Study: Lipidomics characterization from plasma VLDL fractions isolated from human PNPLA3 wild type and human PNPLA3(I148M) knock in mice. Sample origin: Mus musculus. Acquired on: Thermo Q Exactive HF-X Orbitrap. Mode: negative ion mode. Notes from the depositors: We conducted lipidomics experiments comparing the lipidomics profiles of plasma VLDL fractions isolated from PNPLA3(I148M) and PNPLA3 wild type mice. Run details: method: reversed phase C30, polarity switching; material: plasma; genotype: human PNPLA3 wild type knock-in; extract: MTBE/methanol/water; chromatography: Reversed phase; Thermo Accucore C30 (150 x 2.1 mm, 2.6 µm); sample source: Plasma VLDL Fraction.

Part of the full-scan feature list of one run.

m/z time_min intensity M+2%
287.0694 15.53 9.9e4 -
701.5846 15.53 8.3e4 -
218.0780 15.54 8.4e4 -
495.4792 15.54 6.5e4 -
840.9452 15.56 7.4e4 -
482.9574 15.56 7.2e4 -
358.0866 15.57 7.5e4 -
224.8200 15.59 1.4e5 -
304.9143 15.59 1.1e5 -
507.2073 15.60 7.3e4 -
301.5272 15.60 6.3e4 -
624.8597 15.62 1.1e5 -
329.1585 15.62 8.2e4 -
396.8914 15.62 5.8e4 -
560.8763 15.65 1.6e5 -
371.9016 15.66 9.8e4 -
756.9455 15.66 9.1e4 -
306.9196 15.66 7.1e4 -
355.0868 15.66 6.4e4 -
337.9064 15.68 1.0e5 -
455.1515 15.68 9.3e4 -
582.9090 15.69 7.9e4 -
550.9445 15.69 6.8e4 -
840.9453 15.69 6.4e4 -
534.9317 15.69 6.3e4 -
514.8936 15.72 1.3e5 -
484.9548 15.72 8.6e4 -
582.8816 15.72 6.5e4 -
642.8075 15.73 7.0e4 -
719.5862 15.75 5.8e4 -
227.0281 15.75 5.6e4 -
288.9366 15.76 9.2e4 -
280.0899 15.76 8.9e4 -
301.1151 15.76 8.9e4 -
219.0983 15.76 8.0e4 -
690.9552 15.76 5.7e4 -
726.6452 15.79 1.2e5 -
250.1595 15.79 9.6e4 -
357.1528 15.79 6.5e4 -
372.1271 15.81 7.5e4 -
414.1249 15.81 5.9e4 -
498.7853 15.82 2.0e5 -
358.8994 15.82 8.7e4 -
371.9018 15.82 8.0e4 -
472.9359 15.82 7.9e4 -
685.5896 15.84 1.5e5 -
536.8636 15.84 1.1e5 -
814.6010 15.84 9.3e4 -
225.8971 15.85 1.3e5 -
652.8291 15.85 9.7e4 -
753.5768 15.85 9.1e4 -
640.8101 15.85 9.1e4 -
230.0414 15.85 8.2e4 -
262.9895 15.85 8.0e4 -
239.9030 15.85 7.6e4 -
292.0903 15.85 5.7e4 -
248.9369 15.87 1.6e5 -
249.0142 15.87 1.0e5 -
495.4788 15.87 8.6e4 -
301.5241 15.87 5.7e4 -
249.0100 15.88 1.4e5 -
658.8193 15.88 7.7e4 -
224.8163 15.90 1.4e5 -
248.8310 15.90 1.0e5 -
294.1793 15.90 7.1e4 -
285.9092 15.91 8.3e4 -
278.1109 15.91 7.9e4 -
362.9413 15.91 7.6e4 -
232.9319 15.91 6.2e4 -
527.4669 15.91 5.9e4 -
602.8524 15.93 7.7e4 -
247.7955 15.93 7.6e4 -
458.8943 15.93 5.8e4 -
334.0263 15.93 5.6e4 -
832.6076 15.94 9.4e4 -
507.2076 15.94 9.3e4 -
550.9448 15.96 1.0e5 -
509.4940 15.96 8.7e4 -
511.4736 15.96 8.3e4 -
358.0866 15.96 7.3e4 -
499.4364 15.96 6.2e4 -
616.8696 15.96 6.2e4 -
743.5950 15.96 5.8e4 -
656.8232 15.97 1.3e5 -
688.9574 15.97 1.1e5 -
582.8821 15.97 1.1e5 -
554.8739 15.97 9.8e4 -
534.9314 15.97 9.5e4 -
770.9606 15.97 8.3e4 -
552.9429 15.97 7.0e4 -
466.9450 15.97 6.0e4 -
443.1509 15.98 1.0e5 -
455.1512 15.98 1.0e5 -
248.9322 15.98 9.3e4 -
484.9552 15.98 8.0e4 -
550.8805 15.98 7.6e4 -
731.6229 15.98 6.9e4 -
414.1248 16.00 9.1e4 -
413.0903 16.00 8.4e4 -
425.4002 16.00 7.5e4 -
